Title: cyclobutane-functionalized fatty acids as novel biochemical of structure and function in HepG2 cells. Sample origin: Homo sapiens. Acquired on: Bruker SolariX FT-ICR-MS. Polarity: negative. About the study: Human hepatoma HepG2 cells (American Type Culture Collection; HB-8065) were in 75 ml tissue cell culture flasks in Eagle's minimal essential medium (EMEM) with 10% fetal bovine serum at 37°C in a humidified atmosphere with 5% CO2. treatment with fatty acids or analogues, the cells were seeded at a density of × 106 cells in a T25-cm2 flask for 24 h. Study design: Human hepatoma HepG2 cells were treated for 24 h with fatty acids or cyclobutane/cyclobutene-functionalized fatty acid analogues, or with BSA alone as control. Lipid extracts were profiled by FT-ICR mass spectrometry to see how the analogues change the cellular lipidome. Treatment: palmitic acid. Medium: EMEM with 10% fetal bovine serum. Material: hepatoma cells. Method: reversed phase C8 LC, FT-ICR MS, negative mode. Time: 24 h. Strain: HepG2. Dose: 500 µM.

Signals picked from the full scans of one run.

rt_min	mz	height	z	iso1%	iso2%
25.03	671.453	1.1e5	-	-	-
25.05	700.478	1.3e5	-	-	-
25.06	650.486	1.1e5	-	-	-
25.08	981.101	1.2e5	-	-	-
25.08	701.481	1.1e5	-	-	-
25.08	177.524	9.0e4	-	-	-
25.08	536.496	8.5e4	-	-	-
25.14	270.187	1.1e5	-	-	-
25.14	582.523	6.9e4	-	-	-
25.15	747.501	7.2e4	-	-	-
25.20	275.532	9.0e4	-	-	-
25.26	1525.034	1.3e5	-	-	-
25.26	1499.016	1.3e5	-	-	-
25.26	804.537	1.1e5	-	-	-
25.27	147.910	6.4e4	-	-	-
25.30	761.482	1.1e5	-	-	-
25.32	382.257	1.2e5	2	53	-
25.32	715.479	1.2e5	-	-	-
25.33	746.496	1.1e5	-	-	-
25.33	152.913	7.7e4	-	-	-
25.35	585.464	1.3e5	-	-	-
25.35	832.577	1.3e5	-	-	-
25.35	934.621	9.0e4	-	-	-
25.36	1551.984	1.1e5	-	-	-
25.36	774.510	8.1e4	-	-	-
25.39	772.510	1.3e5	-	-	-
25.41	890.537	1.2e5	-	-	-
25.42	838.530	1.3e5	-	-	-
25.42	688.442	1.2e5	-	-	-
25.45	1449.949	1.3e5	-	-	-
25.45	1269.700	1.2e5	-	-	-
25.45	862.537	8.2e4	-	-	-
25.47	1390.996	1.3e5	-	-	-
25.47	344.253	1.2e5	-	-	-
25.47	1449.011	1.2e5	-	-	-
25.48	826.561	1.3e5	-	-	-
25.48	262.187	9.4e4	-	-	-
25.50	344.243	7.2e4	-	-	-
25.51	816.535	1.3e5	-	-	-
25.51	772.577	1.3e5	-	-	-
25.51	859.669	9.2e4	-	-	-
25.54	238.847	9.2e4	-	-	-
25.57	142.909	1.1e5	-	-	-
25.59	854.560	9.3e4	-	-	-
25.60	1458.987	1.2e5	-	-	-
25.60	1632.042	1.0e5	-	-	-
25.62	801.530	7.8e4	-	-	-
25.63	748.497	1.0e5	-	-	-
25.68	1527.988	1.3e5	-	-	-
25.68	754.513	1.2e5	-	-	-
25.69	812.546	1.2e5	-	-	-
25.70	625.494	6.9e4	-	-	-
25.70	148.112	6.7e4	-	-	-
25.72	750.557	1.1e5	-	-	-
25.73	270.859	9.4e4	-	-	-
25.73	370.258	7.3e4	-	-	-
25.75	1483.994	1.3e5	-	-	-
25.75	826.561	1.2e5	-	-	-
25.75	779.521	1.0e5	-	-	-
25.76	811.512	9.0e4	-	-	-
25.82	268.203	6.2e4	-	-	-
25.84	813.551	7.3e4	-	-	-
25.85	1559.010	1.2e5	-	-	-
25.87	1479.045	1.1e5	-	-	-
25.87	776.565	9.1e4	-	-	-
25.90	865.558	1.3e5	-	-	-
25.90	829.560	1.2e5	-	-	-
25.90	826.519	1.1e5	-	-	-
25.97	1443.026	1.2e5	-	-	-
26.00	806.557	1.1e5	-	-	-
26.02	1309.985	1.2e5	-	-	-
26.02	612.546	8.3e4	-	-	-
26.05	370.257	7.8e4	-	-	-
26.08	860.673	8.6e4	-	-	-
26.08	370.772	7.7e4	-	-	-
26.08	148.112	6.9e4	-	-	-
26.09	868.629	9.5e4	-	-	-
26.14	988.665	1.2e5	-	-	-
26.15	766.456	9.7e4	-	-	-
26.17	859.669	1.2e5	-	-	-
26.21	1552.056	1.2e5	-	-	-
26.23	993.665	1.0e5	-	-	-
26.24	830.518	1.2e5	-	-	-
26.26	511.402	1.2e5	3	110	-
26.26	153.517	7.1e4	-	-	-
26.30	614.497	8.5e4	-	-	-
26.30	648.415	5.4e4	-	-	-
26.32	981.101	1.2e5	-	-	-
26.33	760.496	1.3e5	-	-	-
26.36	774.526	1.2e5	-	-	-
26.36	888.654	9.6e4	-	-	-
26.39	776.575	1.2e5	-	-	-
26.47	803.564	1.0e5	-	-	-
26.48	756.528	1.0e5	-	-	-
26.50	785.496	9.5e4	-	-	-
26.51	1420.033	1.4e5	-	-	-
26.51	344.258	1.3e5	3	64	-
26.51	960.671	1.3e5	-	-	-
26.51	790.533	1.3e5	-	-	-
26.53	1436.997	1.1e5	-	-	-
26.56	143.312	1.1e5	-	-	-
26.57	486.726	9.7e4	-	-	-
26.57	335.585	7.8e4	-	-	-
26.57	648.981	6.2e4	-	-	-
26.59	794.541	1.1e5	-	-	-
26.60	742.575	1.3e5	-	-	-
26.60	717.479	1.3e5	-	-	-
26.60	148.515	1.3e5	-	-	-
26.60	779.501	1.1e5	-	-	-
26.60	613.494	7.3e4	-	-	-
26.62	718.531	1.3e5	-	-	-
26.62	693.553	1.2e5	-	-	-
26.62	724.514	1.1e5	-	-	-
26.63	290.235	7.2e4	-	-	-
26.68	776.476	1.1e5	-	-	-
26.71	688.478	1.2e5	-	-	-
26.71	648.457	9.0e4	-	-	-
26.72	790.532	1.2e5	-	-	-
26.72	1525.041	1.0e5	-	-	-
26.74	778.514	9.9e4	-	-	-
26.75	1445.043	1.0e5	-	-	-
26.77	803.524	1.3e5	-	-	-
26.77	779.551	1.1e5	-	-	-
26.78	739.496	1.2e5	-	-	-
26.78	1503.043	1.1e5	-	-	-
26.78	805.516	1.1e5	-	-	-
26.81	802.510	1.0e5	-	-	-
26.84	776.477	1.2e5	-	-	-
26.86	870.525	1.2e5	-	-	-
26.87	815.544	1.3e5	-	-	-
26.89	1513.035	1.2e5	-	-	-
26.89	765.509	1.1e5	-	-	-
26.89	794.517	1.0e5	-	-	-
26.89	650.596	7.1e4	-	-	-
26.90	653.578	1.1e5	-	-	-
26.96	155.317	6.3e4	-	-	-
26.98	815.545	1.2e5	-	-	-
27.02	776.478	1.3e5	-	-	-
27.02	388.268	9.7e4	-	-	-
27.05	818.444	8.6e4	-	-	-
27.08	230.882	1.1e5	-	-	-
27.09	693.594	1.2e5	-	-	-
27.09	709.595	1.2e5	-	-	-
27.11	837.525	1.2e5	-	-	-
27.11	770.526	1.2e5	-	-	-
27.12	1417.121	1.3e5	-	-	-
27.12	803.564	1.1e5	-	-	-
27.14	769.580	8.9e4	-	-	-
27.15	155.317	5.6e4	-	-	-
27.17	776.585	8.8e4	-	-	-
27.18	776.469	7.9e4	-	-	-
27.18	153.719	5.5e4	-	-	-
27.20	768.490	1.3e5	-	-	-
27.20	802.510	9.4e4	-	-	-
27.23	1249.260	1.2e5	-	-	-
27.24	981.100	1.1e5	-	-	-
27.24	827.543	1.0e5	-	-	-
27.26	831.530	1.2e5	-	-	-
27.26	859.668	1.2e5	-	-	-
27.27	715.496	1.1e5	-	-	-
27.29	803.564	1.3e5	-	-	-
27.30	694.622	1.3e5	-	-	-
27.30	647.454	1.2e5	-	-	-
27.30	1511.025	1.1e5	-	-	-
27.32	1479.044	1.2e5	1	104	-
27.33	857.589	1.2e5	-	-	-
27.33	802.571	1.2e5	-	-	-
27.35	663.555	1.0e5	-	-	-
27.36	741.511	1.2e5	-	-	-
27.38	752.518	6.9e4	-	-	-
27.41	726.529	1.2e5	-	-	-
27.41	818.572	1.1e5	-	-	-
27.42	155.317	6.6e4	-	-	-
27.44	802.510	1.0e5	-	-	-
27.44	765.510	9.3e4	-	-	-
27.45	777.491	6.6e4	-	-	-
27.47	688.478	9.4e4	-	-	-
27.48	803.525	1.3e5	-	-	-
27.48	710.615	1.3e5	-	-	-
27.51	827.543	1.2e5	-	-	-
27.53	749.567	1.0e5	-	-	-
27.54	803.564	1.3e5	-	-	-
27.54	267.866	9.2e4	-	-	-
27.56	805.544	8.3e4	-	-	-
27.59	715.496	1.0e5	-	-	-
27.59	779.552	8.6e4	-	-	-
27.62	1403.941	9.3e4	-	-	-
27.62	802.574	9.3e4	-	-	-
27.68	893.722	9.5e4	-	-	-
27.68	388.783	6.3e4	-	-	-
27.69	838.442	1.2e5	-	-	-
27.69	479.477	6.9e4	-	-	-
27.71	794.519	1.1e5	-	-	-
27.71	981.099	1.0e5	-	-	-
27.75	776.469	7.7e4	-	-	-
27.75	231.553	6.0e4	-	-	-
27.77	802.510	9.8e4	-	-	-
27.78	739.495	1.1e5	-	-	-
27.78	776.478	9.9e4	-	-	-
27.84	1504.055	9.9e4	-	-	-
27.96	752.543	1.2e5	-	-	-
27.96	388.268	5.6e4	-	-	-
27.98	718.462	9.7e4	-	-	-
27.99	1502.048	1.3e5	-	-	-
27.99	359.779	1.1e5	-	-	-
28.01	671.068	1.3e5	-	-	-
28.02	852.554	1.1e5	-	-	-
28.04	359.265	1.4e5	-	-	-
28.04	143.715	1.1e5	-	-	-
28.04	856.585	1.1e5	-	-	-
28.04	719.483	9.5e4	-	-	-
28.04	776.478	7.7e4	-	-	-
28.07	812.523	1.3e5	-	-	-
28.07	772.559	1.1e5	-	-	-
28.08	831.576	9.5e4	-	-	-
28.08	372.286	7.3e4	-	-	-
28.10	787.511	1.3e5	-	-	-
28.10	1503.049	1.2e5	-	-	-
28.11	1535.043	1.3e5	-	-	-
28.11	267.866	6.8e4	-	-	-
28.14	782.521	1.2e5	-	-	-
28.20	739.495	1.3e5	-	-	-
28.20	826.540	9.4e4	-	-	-
28.22	743.527	1.3e5	-	-	-
28.23	779.559	1.2e5	-	-	-
28.38	821.668	1.3e5	-	-	-
28.39	899.710	1.3e5	1	83	-
28.41	1471.304	1.1e5	-	-	-
28.48	904.700	9.0e4	-	-	-
28.51	443.879	9.4e4	-	-	-
28.57	926.728	9.3e4	-	-	-
28.60	899.710	1.1e5	-	-	-
28.60	888.752	9.8e4	-	-	-
28.62	925.723	1.2e5	-	-	-
28.62	827.084	9.2e4	-	-	-
28.69	804.559	1.1e5	-	-	-
28.71	716.509	8.0e4	-	-	-
28.72	954.758	9.2e4	-	-	-
28.75	291.924	9.6e4	-	-	-
28.80	283.252	9.2e4	-	-	-
28.89	776.545	1.0e5	-	-	-
28.90	804.559	1.0e5	-	-	-
28.92	766.522	1.1e5	-	-	-
28.92	258.858	7.8e4	-	-	-
28.95	890.731	1.3e5	-	-	-
28.95	750.513	1.2e5	-	-	-
29.01	903.766	1.2e5	-	-	-
29.01	301.269	9.2e4	-	-	-
29.08	671.068	8.9e4	-	-	-
29.11	292.596	1.1e5	3	63	-
29.13	889.717	1.1e5	-	-	-
29.16	283.924	9.4e4	-	-	-
29.20	827.084	9.3e4	-	-	-
29.26	766.522	9.1e4	-	-	-
29.28	719.527	1.3e5	-	-	-
29.28	750.512	1.3e5	-	-	-
29.44	829.559	8.3e4	-	-	-
29.50	889.717	1.0e5	-	-	-
29.50	738.493	1.0e5	-	-	-
29.59	805.561	9.1e4	-	-	-
29.65	719.527	1.1e5	-	-	-
29.69	740.506	9.6e4	-	-	-
29.80	716.508	8.4e4	-	-	-
29.81	804.545	1.1e5	-	-	-
29.83	827.084	1.0e5	-	-	-
29.90	1004.612	1.2e5	-	-	-
29.93	671.068	1.1e5	-	-	-
29.95	1005.615	1.0e5	-	-	-
29.95	805.560	8.5e4	-	-	-
30.05	719.527	1.2e5	-	-	-
30.07	793.516	1.2e5	-	-	-
30.08	716.508	1.1e5	-	-	-
30.08	742.523	9.6e4	-	-	-
30.11	776.498	8.7e4	-	-	-
30.14	805.562	9.0e4	-	-	-
30.16	852.715	1.1e5	-	-	-
30.19	714.493	9.0e4	-	-	-
30.19	802.521	8.9e4	-	-	-
30.22	259.193	6.0e4	-	-	-
30.26	827.085	9.3e4	-	-	-
30.28	738.491	9.9e4	-	-	-
30.40	258.858	1.2e5	3	59	-
30.40	804.542	1.2e5	-	-	-
30.41	714.492	9.2e4	-	-	-
30.56	738.491	8.1e4	-	-	-
30.58	805.560	1.1e5	-	-	-
30.59	719.527	9.2e4	-	-	-
30.62	716.508	9.4e4	-	-	-
30.64	777.548	9.5e4	-	-	-
30.67	742.523	1.2e5	-	-	-
30.67	671.069	1.1e5	-	-	-
30.71	259.193	5.9e4	-	-	-
30.73	830.573	9.2e4	-	-	-
30.84	904.699	8.8e4	-	-	-
30.84	719.526	8.1e4	-	-	-
30.87	776.498	1.2e5	-	-	-
30.92	766.500	9.7e4	-	-	-
30.92	297.278	5.6e4	-	-	-
30.93	887.711	1.0e5	-	-	-
30.93	738.491	8.6e4	-	-	-
30.93	259.193	7.1e4	-	-	-
30.98	888.714	1.0e5	-	-	-
30.99	719.527	9.5e4	-	-	-
31.07	671.069	9.9e4	-	-	-
31.08	716.508	8.9e4	-	-	-
31.13	738.493	8.3e4	-	-	-
31.14	742.523	1.3e5	-	-	-
31.20	981.101	8.9e4	-	-	-
31.22	671.068	9.4e4	-	-	-
31.26	716.509	1.0e5	-	-	-
31.26	459.197	5.9e4	-	-	-
31.40	259.193	5.3e4	-	-	-
31.47	671.068	1.2e5	-	-	-
31.47	794.521	8.9e4	-	-	-
31.52	827.083	1.1e5	-	-	-
31.52	819.531	8.7e4	-	-	-
31.62	776.498	8.0e4	-	-	-
31.65	259.193	5.9e4	-	-	-
31.70	742.523	1.2e5	-	-	-
31.70	827.084	9.6e4	-	-	-
31.72	819.529	7.0e4	-	-	-
31.75	805.561	1.2e5	1	76	-
31.77	766.522	1.3e5	1	58	-
31.78	719.528	7.7e4	-	-	-
32.07	259.193	6.2e4	-	-	-
32.14	738.490	7.7e4	-	-	-
32.14	267.531	5.3e4	-	-	-
32.20	766.522	1.1e5	-	-	-
32.22	844.511	1.0e5	-	-	-
32.23	671.068	9.7e4	-	-	-
32.29	747.549	1.3e5	-	-	-
32.34	718.524	1.1e5	-	-	-
32.40	981.100	8.1e4	-	-	-
32.43	648.698	7.2e4	-	-	-
32.53	738.491	8.5e4	-	-	-
32.56	827.084	1.3e5	-	-	-
32.62	806.574	1.3e5	-	-	-
32.62	742.523	8.2e4	-	-	-
32.64	827.084	1.1e5	-	-	-
32.65	671.068	1.1e5	-	-	-
32.65	844.510	1.1e5	-	-	-
32.74	747.549	7.0e4	-	-	-
32.80	805.562	9.5e4	-	-	-
32.86	742.523	8.5e4	-	-	-
32.90	844.510	1.2e5	-	-	-
32.95	806.572	1.2e5	-	-	-
32.95	805.560	1.0e5	-	-	-
32.95	714.494	7.4e4	-	-	-
32.98	259.193	5.7e4	-	-	-
33.01	766.498	9.7e4	-	-	-
33.02	766.523	1.1e5	-	-	-
33.02	738.492	8.8e4	-	-	-
33.02	749.565	8.4e4	-	-	-
33.05	718.524	9.8e4	-	-	-
33.07	844.511	1.1e5	-	-	-
33.08	747.550	9.2e4	-	-	-
33.10	802.522	7.6e4	-	-	-
33.11	827.083	1.1e5	-	-	-
33.11	648.832	6.2e4	-	-	-
33.13	806.573	1.1e5	-	-	-
33.14	742.523	8.4e4	-	-	-
33.17	819.530	1.3e5	-	-	-
33.22	766.522	1.0e5	-	-	-
33.25	671.068	1.1e5	-	-	-
33.29	794.519	1.1e5	-	-	-
33.29	805.560	8.4e4	-	-	-
33.37	459.197	8.6e4	-	-	-
33.37	267.531	5.4e4	-	-	-
33.44	806.574	9.5e4	-	-	-
33.53	819.530	1.1e5	-	-	-
33.56	747.549	7.8e4	-	-	-
33.58	742.523	7.8e4	-	-	-
33.65	738.490	7.9e4	-	-	-
33.66	259.193	5.2e4	-	-	-
33.68	766.521	8.8e4	-	-	-
33.68	749.564	7.3e4	-	-	-
33.69	805.561	9.7e4	-	-	-
33.69	648.676	7.4e4	-	-	-
33.77	766.498	8.5e4	-	-	-
33.81	751.515	1.1e5	-	-	-
33.84	804.544	1.3e5	-	-	-
33.92	819.531	1.1e5	-	-	-
33.98	827.085	1.1e5	-	-	-
34.02	747.549	1.0e5	-	-	-
34.02	648.696	7.9e4	-	-	-
34.04	805.560	8.8e4	-	-	-
34.07	766.522	1.2e5	-	-	-
34.07	648.676	6.9e4	-	-	-
34.10	716.508	9.1e4	-	-	-
34.11	804.544	7.5e4	-	-	-
34.16	259.193	5.1e4	-	-	-
34.17	714.493	1.1e5	-	-	-
34.19	267.531	6.3e4	-	-	-
34.20	827.084	1.2e5	-	-	-
34.29	750.512	1.3e5	-	-	-
34.34	738.491	6.9e4	-	-	-
34.34	648.684	6.9e4	-	-	-
34.35	819.530	9.7e4	-	-	-
34.43	776.545	1.3e5	-	-	-
34.43	804.543	1.2e5	-	-	-
